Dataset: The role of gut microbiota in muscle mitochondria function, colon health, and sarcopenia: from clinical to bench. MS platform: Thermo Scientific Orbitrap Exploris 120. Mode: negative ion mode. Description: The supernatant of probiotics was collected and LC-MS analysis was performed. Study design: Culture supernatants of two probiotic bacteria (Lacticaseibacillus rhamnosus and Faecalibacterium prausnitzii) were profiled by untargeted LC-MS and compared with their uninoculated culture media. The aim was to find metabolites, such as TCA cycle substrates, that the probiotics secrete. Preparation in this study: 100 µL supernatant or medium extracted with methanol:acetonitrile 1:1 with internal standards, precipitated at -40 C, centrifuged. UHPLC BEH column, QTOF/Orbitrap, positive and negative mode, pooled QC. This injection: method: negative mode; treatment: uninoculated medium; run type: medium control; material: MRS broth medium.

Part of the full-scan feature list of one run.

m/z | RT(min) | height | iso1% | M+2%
752.3 | 4.26 | 7.8e4 | - | -
737.3 | 4.26 | 6.8e4 | - | -
551.8 | 4.26 | 6.5e4 | - | -
893.3 | 4.26 | 5.8e4 | - | -
140.0 | 4.26 | 4.7e4 | - | -
381.1 | 4.27 | 1.1e6 | 12 | -
575.2 | 4.27 | 1.0e6 | 22 | -
422.1 | 4.27 | 7.8e5 | 15 | -
218.0 | 4.27 | 6.4e5 | - | -
524.2 | 4.27 | 5.1e5 | 22 | -
338.1 | 4.27 | 4.4e5 | - | -
325.5 | 4.27 | 4.4e5 | - | -
347.1 | 4.27 | 4.0e5 | - | -
865.4 | 4.27 | 3.7e5 | 49 | -
239.0 | 4.27 | 3.4e5 | - | -
663.2 | 4.27 | 3.4e5 | 29 | -
652.1 | 4.27 | 3.3e5 | - | -
401.7 | 4.27 | 2.6e5 | - | -
168.0 | 4.27 | 2.3e5 | - | -
522.2 | 4.27 | 1.9e5 | - | -
620.3 | 4.27 | 1.9e5 | - | -
269.1 | 4.27 | 1.4e5 | - | -
458.2 | 4.27 | 1.3e5 | - | -
402.2 | 4.27 | 1.2e5 | - | -
620.8 | 4.27 | 9.6e4 | - | -
543.2 | 4.27 | 9.5e4 | - | -
561.2 | 4.27 | 9.5e4 | - | -
767.8 | 4.27 | 9.0e4 | - | -
563.1 | 4.27 | 8.8e4 | - | -
767.3 | 4.27 | 8.1e4 | - | -
567.3 | 4.27 | 7.2e4 | - | -
587.2 | 4.27 | 6.0e4 | - | -
477.1 | 4.27 | 5.5e4 | - | -
737.8 | 4.27 | 4.9e4 | - | -
306.1 | 4.29 | 1.5e6 | - | -
599.3 | 4.29 | 8.3e5 | 27 | -
232.1 | 4.29 | 7.1e5 | - | -
345.1 | 4.29 | 6.6e5 | - | -
599.8 | 4.29 | 5.6e5 | - | -
175.0 | 4.29 | 5.3e5 | - | -
199.0 | 4.29 | 5.0e5 | - | -
257.1 | 4.29 | 3.6e5 | - | -
582.2 | 4.29 | 3.3e5 | 23 | -
483.1 | 4.29 | 2.9e5 | - | -
608.8 | 4.29 | 2.7e5 | 27 | -
219.1 | 4.29 | 2.7e5 | - | -
376.1 | 4.29 | 2.6e5 | - | -
433.1 | 4.29 | 2.6e5 | - | -
741.4 | 4.29 | 2.6e5 | 33 | -
400.2 | 4.29 | 2.5e5 | - | -
441.7 | 4.29 | 2.5e5 | - | -
90.0 | 4.29 | 2.2e5 | - | -
574.2 | 4.29 | 2.2e5 | - | -
372.1 | 4.29 | 2.1e5 | - | -
328.1 | 4.29 | 2.1e5 | - | -
677.3 | 4.29 | 2.0e5 | - | -
157.0 | 4.29 | 2.0e5 | - | -
432.2 | 4.29 | 1.8e5 | - | -
738.3 | 4.29 | 1.0e5 | - | -
853.4 | 4.29 | 9.5e4 | - | -
442.2 | 4.29 | 9.3e4 | - | -
1143.5 | 4.29 | 8.5e4 | - | -
790.3 | 4.29 | 8.5e4 | - | -
297.2 | 4.29 | 8.1e4 | - | -
923.9 | 4.29 | 8.0e4 | - | -
910.4 | 4.29 | 8.0e4 | - | -
508.2 | 4.29 | 7.2e4 | - | -
569.2 | 4.29 | 7.0e4 | - | -
658.8 | 4.29 | 3.9e4 | - | -
517.2 | 4.30 | 8.6e5 | 19 | -
354.1 | 4.30 | 4.9e5 | - | -
370.2 | 4.30 | 4.1e5 | - | -
703.3 | 4.30 | 2.9e5 | 34 | -
936.4 | 4.30 | 2.8e5 | - | -
606.2 | 4.30 | 2.7e5 | - | -
720.3 | 4.30 | 2.7e5 | 38 | -
616.3 | 4.30 | 2.6e5 | - | -
637.3 | 4.30 | 2.4e5 | 21 | -
289.1 | 4.30 | 2.2e5 | - | -
682.3 | 4.30 | 2.2e5 | - | -
212.1 | 4.30 | 2.0e5 | - | -
477.6 | 4.30 | 1.9e5 | - | -
235.1 | 4.30 | 1.9e5 | - | -
880.4 | 4.30 | 1.9e5 | 52 | -
214.1 | 4.30 | 1.6e5 | - | -
682.8 | 4.30 | 1.6e5 | - | -
648.8 | 4.30 | 1.3e5 | - | -
566.8 | 4.30 | 1.1e5 | - | -
211.0 | 4.30 | 1.1e5 | - | -
468.2 | 4.30 | 1.1e5 | - | -
649.3 | 4.30 | 9.1e4 | - | -
794.4 | 4.30 | 8.5e4 | - | -
668.3 | 4.30 | 8.2e4 | - | -
509.2 | 4.30 | 8.2e4 | - | -
648.3 | 4.30 | 7.0e4 | - | -
547.2 | 4.31 | 1.6e6 | - | -
446.1 | 4.31 | 5.4e5 | - | -
187.0 | 4.31 | 4.7e5 | - | -
233.0 | 4.31 | 4.6e5 | - | -
527.1 | 4.31 | 2.9e5 | - | -
